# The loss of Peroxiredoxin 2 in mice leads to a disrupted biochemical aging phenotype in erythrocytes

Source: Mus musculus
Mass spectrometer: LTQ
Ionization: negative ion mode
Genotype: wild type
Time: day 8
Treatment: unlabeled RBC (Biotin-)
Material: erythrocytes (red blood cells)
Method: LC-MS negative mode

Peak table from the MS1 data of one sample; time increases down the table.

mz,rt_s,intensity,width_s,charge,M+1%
673.3,265,2.3e3,4,1,49
434.3,265,2.1e3,8,-,-
394.7,265,1.8e3,4,-,-
336.0,265,1.8e3,6,-,-
449.6,265,1.7e3,3,-,-
332.8,265,1.7e3,8,-,-
455.0,265,1.6e3,3,-,-
347.0,265,1.5e3,12,-,-
359.7,265,1.4e3,3,-,-
461.7,265,2.3e3,4,-,-
501.9,265,2.3e3,8,-,-
484.6,265,2.1e3,5,-,-
327.9,265,1.8e3,4,-,-
498.5,265,1.5e3,4,-,-
328.9,265,4.2e3,8,-,-
326.6,265,3.3e3,10,-,-
640.3,265,2.1e3,3,-,-
368.8,265,1.8e3,5,-,-
546.2,265,1.7e3,4,-,-
403.0,265,1.7e3,3,-,-
494.0,265,1.5e3,2,-,-
531.5,265,1.5e3,4,-,-
395.7,265,1.5e3,3,-,-
396.9,265,1.4e3,3,-,-
624.3,265,1.4e3,5,-,-
206.2,266,5.7e3,3,-,-
407.4,266,3.1e3,2,-,-
370.9,266,3.0e3,4,-,-
217.1,266,3.0e3,10,-,-
502.5,266,2.1e3,7,-,-
315.1,266,2.0e3,2,-,-
386.9,266,2.0e3,3,-,-
605.1,266,1.9e3,4,-,-
408.5,266,1.6e3,3,-,-
504.6,266,1.5e3,5,-,-
490.7,266,1.4e3,5,-,-
483.8,266,1.4e3,4,-,-
257.2,266,5.6e3,4,-,-
258.9,266,2.4e3,4,-,-
546.6,266,1.8e3,2,-,-
